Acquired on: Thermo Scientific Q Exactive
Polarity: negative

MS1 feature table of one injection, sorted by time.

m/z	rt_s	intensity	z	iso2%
140.799	1062	6.4e5	3	-
792.484	1062	6.2e5	-	-
777.010	1062	5.2e5	-	-
951.993	1062	5.2e5	1	-
682.025	1062	4.9e5	-	-
860.938	1062	3.6e5	-	-
563.515	1063	4.6e5	-	-
633.537	1063	3.9e5	-	-
967.968	1063	3.5e5	-	-
510.025	1063	1.1e6	-	-
635.992	1063	5.3e5	-	-
911.994	1063	3.5e5	-	-
906.999	1063	3.2e5	-	-
891.025	1063	1.1e6	-	-
944.007	1063	7.7e5	1	-
764.027	1063	7.4e5	-	-
144.024	1063	5.8e5	-	-
818.010	1063	4.5e5	-	-
744.014	1063	3.8e5	-	-
534.995	1063	3.4e5	-	-
838.981	1063	3.2e5	-	-
893.954	1063	3.0e5	-	-
645.518	1063	1.3e6	-	-
805.029	1063	8.6e5	2	-
821.504	1063	8.1e5	-	-
932.527	1063	6.9e5	-	-
962.050	1063	4.7e5	-	-
823.010	1063	4.7e5	-	-
521.970	1063	3.3e5	-	-
635.041	1064	1.6e6	-	-
850.024	1064	1.4e6	-	-
624.484	1064	9.0e5	-	-
899.012	1064	8.7e5	2	-
797.542	1064	7.5e5	-	-
833.485	1064	6.8e5	-	-
860.996	1064	5.9e5	-	-
550.618	1064	4.6e5	-	-
142.323	1064	3.8e5	-	-
973.528	1064	3.6e5	-	-
757.043	1064	3.6e5	-	-
891.525	1064	6.7e5	-	-
715.540	1064	6.0e5	-	-
765.028	1064	3.2e5	-	-
682.525	1064	2.6e5	-	-
717.045	1064	1.2e6	-	-
674.038	1064	1.1e6	-	-
304.819	1064	9.4e5	-	-
82.003	1064	6.6e5	-	-
728.022	1064	6.6e5	-	-
653.505	1064	6.2e5	-	-
911.494	1064	5.0e5	-	-
509.989	1064	3.6e5	-	-
386.783	1065	1.6e6	-	-
705.986	1065	1.5e6	-	-
222.892	1065	9.7e5	-	-
468.704	1065	8.7e5	-	-
928.033	1065	5.5e5	-	-
973.029	1065	5.2e5	-	-
887.032	1065	4.6e5	-	-
756.979	1065	4.3e5	-	-
815.018	1065	3.9e5	-	-
595.493	1065	3.0e5	-	-
961.047	1065	1.5e6	-	-
940.012	1065	6.5e5	-	-
594.962	1065	5.2e5	-	-
652.962	1065	4.1e5	-	-
468.641	1065	3.2e5	-	-
472.037	1065	4.6e5	-	-
511.026	1065	3.3e5	-	-
694.005	1066	1.6e6	-	-
653.004	1066	1.4e6	-	-
386.735	1066	6.0e5	-	-
981.017	1066	4.7e5	-	-
676.993	1066	4.2e5	-	-
387.323	1066	4.0e5	-	-
751.981	1066	3.2e5	-	-
223.150	1066	7.5e5	-	-
305.231	1066	7.1e5	-	-
963.976	1066	4.1e5	2	-
493.492	1066	3.1e5	-	-
142.074	1066	7.6e5	-	-
743.494	1066	3.3e5	-	-
881.049	1066	3.0e5	-	-
82.003	1066	6.9e5	-	-
865.998	1066	4.8e5	2	-
115.076	1066	3.8e5	-	-
551.447	1066	3.5e5	-	-
959.981	1066	3.2e5	-	-
633.542	1066	3.2e5	-	-
304.849	1067	1.4e6	-	-
651.012	1067	1.0e6	-	-
814.019	1067	8.8e5	-	-
386.778	1067	8.4e5	-	-
824.997	1067	5.9e5	-	-
643.979	1067	5.1e5	-	-
674.974	1067	4.5e5	-	-
468.698	1067	4.0e5	-	-
695.006	1067	3.8e5	-	-
841.472	1067	3.2e5	-	-
142.322	1067	2.1e5	-	-
665.485	1067	6.9e5	-	-
942.941	1067	6.3e5	-	-
701.993	1067	5.7e5	2	-
874.485	1067	5.6e5	-	-
837.478	1067	3.5e5	-	-
907.000	1067	3.2e5	-	-
895.019	1067	1.7e6	-	-
918.980	1067	1.6e6	-	-
762.962	1067	1.2e6	-	-
742.993	1067	8.8e5	-	-
877.977	1067	7.4e5	-	-
635.964	1067	7.3e5	-	-
783.995	1067	5.8e5	2	-
815.944	1067	3.8e5	-	-
141.955	1067	3.0e5	-	-
631.970	1068	1.3e6	2	-
665.987	1068	9.3e5	1	-
934.954	1068	9.0e5	1	-
910.993	1068	8.8e5	-	-
612.002	1068	8.1e5	-	-
583.482	1068	6.4e5	-	-
795.974	1068	5.7e5	2	-
677.466	1068	5.4e5	-	-
766.955	1068	4.7e5	-	-
807.957	1068	4.2e5	-	-
755.475	1068	3.6e5	-	-
97.027	1068	3.5e5	-	-
825.497	1068	3.5e5	-	-
882.474	1068	3.4e5	-	-
722.462	1068	2.5e5	-	-
660.990	1068	6.1e5	-	-
626.944	1068	4.7e5	-	-
848.958	1068	4.7e5	-	-
444.990	1068	4.5e5	-	-
759.469	1068	4.5e5	-	-
688.945	1068	1.6e6	-	-
770.948	1068	1.5e6	1	13
420.972	1068	8.7e5	-	-
747.989	1068	6.9e5	1	-
712.964	1068	5.4e5	-	-
803.962	1068	4.6e5	2	-
860.939	1068	4.2e5	-	-
772.015	1068	4.0e5	-	-
569.963	1068	3.7e5	-	-
602.949	1068	3.6e5	-	-
726.453	1068	3.5e5	-	-
708.947	1068	3.0e5	-	-
763.963	1068	2.6e5	-	-
852.952	1069	1.6e6	1	-
568.986	1069	1.3e6	-	-
598.955	1069	1.2e6	-	-
713.973	1069	9.2e5	2	-
541.979	1069	8.8e5	-	-
443.997	1069	7.5e5	-	-
673.473	1069	6.5e5	2	-
486.983	1069	6.1e5	-	-
650.987	1069	5.8e5	-	-
684.952	1069	4.1e5	-	-
591.469	1069	3.8e5	-	-
774.941	1069	3.5e5	1	-
403.258	1069	3.4e5	-	-
222.911	1069	1.6e6	-	-
606.999	1069	7.7e5	-	-
602.976	1069	6.0e5	-	-
544.941	1069	5.8e5	-	-
584.980	1069	5.4e5	-	-
141.965	1069	5.2e5	-	-
337.975	1069	4.8e5	-	-
681.960	1069	3.9e5	-	-
767.950	1069	3.3e5	-	-
608.941	1069	3.0e5	-	-
958.915	1069	2.7e5	-	-
548.957	1069	6.2e5	1	-
639.957	1069	5.6e5	2	-
721.959	1069	5.4e5	-	-
725.954	1069	4.8e5	-	-
159.992	1069	3.2e5	-	-
647.942	1069	2.9e5	-	-
402.737	1069	2.3e5	-	-
606.942	1070	1.6e6	-	-
733.940	1070	4.6e5	-	-
950.928	1070	4.1e5	-	-
525.999	1070	3.6e5	-	-
520.973	1070	3.3e5	-	-
794.966	1070	3.2e5	-	-
599.955	1070	2.7e5	-	-
622.973	1070	2.5e5	-	-
692.939	1070	2.0e5	-	-
254.968	1070	1.0e6	-	-
141.146	1070	8.5e5	-	-
516.952	1070	6.9e5	-	-
786.922	1070	6.9e5	-	-
419.978	1070	6.5e5	-	-
434.948	1070	6.4e5	-	-
280.985	1070	6.0e5	-	-
630.960	1070	5.6e5	-	-
729.945	1070	4.6e5	-	-
674.949	1070	4.5e5	-	-
689.946	1070	3.7e5	-	-
509.968	1070	3.6e5	-	-
876.913	1070	3.1e5	-	-
540.912	1070	3.0e5	-	-
838.955	1070	2.9e5	-	-
728.938	1070	2.8e5	-	-
651.937	1070	2.7e5	-	-
632.954	1070	2.6e5	-	-
854.928	1070	2.6e5	-	-
458.967	1070	1.7e6	1	18
78.959	1070	1.3e6	-	-
338.969	1070	7.0e5	-	-
584.959	1070	4.7e5	-	-
114.980	1070	4.6e5	-	-
444.991	1070	4.4e5	-	-
778.934	1070	4.4e5	-	-
240.973	1070	4.2e5	-	-
868.925	1070	4.0e5	-	-
404.979	1070	3.7e5	-	-
181.087	1070	3.0e5	-	-
99.038	1070	2.8e5	-	-
920.962	1070	2.4e5	-	-
685.451	1070	2.3e5	-	-
137.996	1070	2.0e5	-	-
540.970	1070	7.5e5	-	-
704.920	1070	4.9e5	-	-
73.029	1070	4.7e5	-	-
614.930	1070	4.5e5	-	-
756.951	1070	3.5e5	-	-
646.934	1070	2.7e5	-	-
651.965	1070	2.6e5	-	-
510.963	1070	2.6e5	-	-
561.947	1070	2.5e5	-	-
526.994	1070	2.5e5	-	-
183.014	1070	2.5e5	-	-
794.909	1070	2.5e5	-	-
392.938	1070	2.4e5	-	-
600.933	1070	2.4e5	-	-
578.948	1070	2.2e5	-	-
142.324	1070	2.1e5	-	-
802.896	1070	2.1e5	-	-
412.992	1070	2.0e5	-	-
222.895	1071	4.4e5	-	-
502.957	1071	4.0e5	-	-
478.912	1071	3.6e5	-	-
256.966	1071	2.1e5	-	-
642.918	1071	2.1e5	-	-
524.938	1071	1.2e6	1	10
294.961	1071	1.1e6	-	-
462.938	1071	9.4e5	-	-
141.966	1071	5.0e5	-	-
622.916	1071	4.2e5	-	-
474.941	1071	3.4e5	-	-
532.926	1071	3.4e5	-	-
666.961	1071	3.3e5	-	-
592.946	1071	3.3e5	-	-
142.975	1071	2.9e5	-	-
566.923	1071	2.9e5	-	-
345.962	1071	2.9e5	-	-
564.931	1071	2.5e5	-	-
98.975	1071	2.5e5	-	-
180.932	1071	2.4e5	-	-
560.915	1071	2.4e5	-	-
607.944	1071	2.2e5	-	-
542.968	1071	2.1e5	-	-
512.958	1071	1.9e5	-	-
380.935	1071	1.4e6	-	-
276.950	1071	1.1e6	-	-
223.124	1071	9.1e5	-	-
75.009	1071	7.7e5	-	-
358.953	1071	6.4e5	-	-
197.049	1071	6.1e5	-	-
213.086	1071	5.1e5	-	-
696.933	1071	4.7e5	-	-
120.017	1071	3.6e5	-	-
130.088	1072	9.4e5	-	-
442.936	1072	7.9e5	-	-
466.954	1072	6.1e5	-	-
305.189	1072	5.5e5	-	-
180.038	1072	4.3e5	-	-
265.075	1072	3.7e5	-	-
690.923	1072	3.1e5	-	-
225.995	1072	2.8e5	-	-
468.946	1072	2.6e5	-	-
387.265	1072	2.3e5	-	-
143.999	1072	2.0e5	-	-
158.970	1072	6.1e5	-	-
396.909	1072	3.7e5	-	-
159.965	1072	3.0e5	-	-
482.928	1072	2.6e5	-	-
314.906	1072	2.4e5	-	-
556.944	1072	2.2e5	-	-
630.903	1072	2.2e5	-	-
420.954	1072	2.1e5	-	-
440.956	1072	2.0e5	-	-
458.910	1072	1.9e5	-	-
89.024	1072	1.1e6	-	-
450.980	1072	6.8e5	1	-
222.916	1072	6.8e5	-	-
156.930	1072	5.6e5	-	-
329.988	1072	3.3e5	-	-
417.322	1072	3.0e5	-	-
227.005	1072	3.0e5	-	-
510.943	1072	2.7e5	-	-
608.920	1072	2.1e5	-	-
360.933	1073	7.4e5	-	-
278.929	1073	6.2e5	-	-
166.984	1073	5.2e5	-	-
368.920	1073	3.8e5	-	-
494.970	1073	2.3e5	-	-
196.983	1073	1.5e6	-	-
298.932	1073	1.4e6	-	-
368.977	1073	1.2e6	-	-
302.948	1073	8.0e5	-	-
384.951	1073	7.6e5	-	-
352.946	1073	6.4e5	-	-
222.912	1073	5.1e5	-	-
450.923	1073	3.5e5	-	-
346.956	1073	2.5e5	-	-
135.046	1073	2.2e5	-	-
304.849	1073	2.0e5	-	-
400.925	1073	2.0e5	-	-
320.914	1073	2.0e5	-	-
196.994	1073	3.6e5	-	-
386.943	1073	2.7e5	-	-
299.006	1073	2.7e5	-	-
122.033	1073	2.0e5	-	-
195.051	1074	2.5e5	-	-
484.920	1074	2.2e5	-	-
220.945	1074	8.5e5	-	-
154.062	1074	5.2e5	-	-
162.940	1074	4.7e5	-	-
100.010	1074	4.4e5	-	-
141.967	1074	2.9e5	-	-
157.067	1074	1.9e5	-	-
232.979	1074	2.9e5	-	-
264.953	1074	2.1e5	-	-
101.981	1075	6.9e5	-	-
156.001	1075	6.1e5	-	-
143.108	1075	2.1e5	-	-
100.986	1075	5.6e5	-	-
144.976	1075	4.4e5	-	-
97.000	1075	2.8e5	-	-
167.065	1075	2.0e5	-	-
286.974	1075	1.6e6	1	-
172.958	1075	1.1e6	-	-
116.072	1075	6.1e5	1	-
154.947	1075	2.7e5	-	-
310.935	1075	2.3e5	-	-
131.083	1076	1.0e6	-	-
106.041	1076	8.7e5	-	-
389.291	1076	6.5e5	-	-
96.940	1076	2.7e5	-	-
156.005	1076	2.6e5	-	-
402.917	1076	2.3e5	-	-
143.071	1076	2.2e5	-	-
76.970	1076	2.1e5	-	-
96.978	1076	2.1e5	-	-
116.929	1076	9.4e5	-	-
157.123	1076	3.2e5	-	-
304.940	1076	3.1e5	-	-
179.976	1076	2.7e5	-	-
261.979	1076	2.1e5	-	-
105.038	1077	4.2e5	-	-
158.939	1077	2.5e5	-	-
76.970	1077	1.9e5	-	-
176.984	1077	1.6e6	-	-
126.905	1077	1.5e6	-	-
227.101	1077	1.2e6	-	-
130.087	1077	1.1e6	1	-
194.947	1077	9.9e5	-	-
217.003	1077	9.3e5	-	-
75.009	1077	8.5e5	-	-
270.943	1077	6.5e5	-	-
200.955	1077	6.4e5	-	-
100.986	1077	6.3e5	-	-
162.960	1077	6.0e5	-	-
216.929	1077	5.0e5	-	-
86.000	1077	4.7e5	-	-
112.986	1077	3.9e5	-	-
174.947	1077	3.5e5	-	-
173.104	1077	3.4e5	-	-
240.947	1077	3.0e5	-	-
309.105	1077	2.9e5	-	-
194.906	1077	2.8e5	-	-
95.980	1077	2.8e5	-	-
255.233	1077	2.2e5	-	-
136.991	1077	2.1e5	-	-
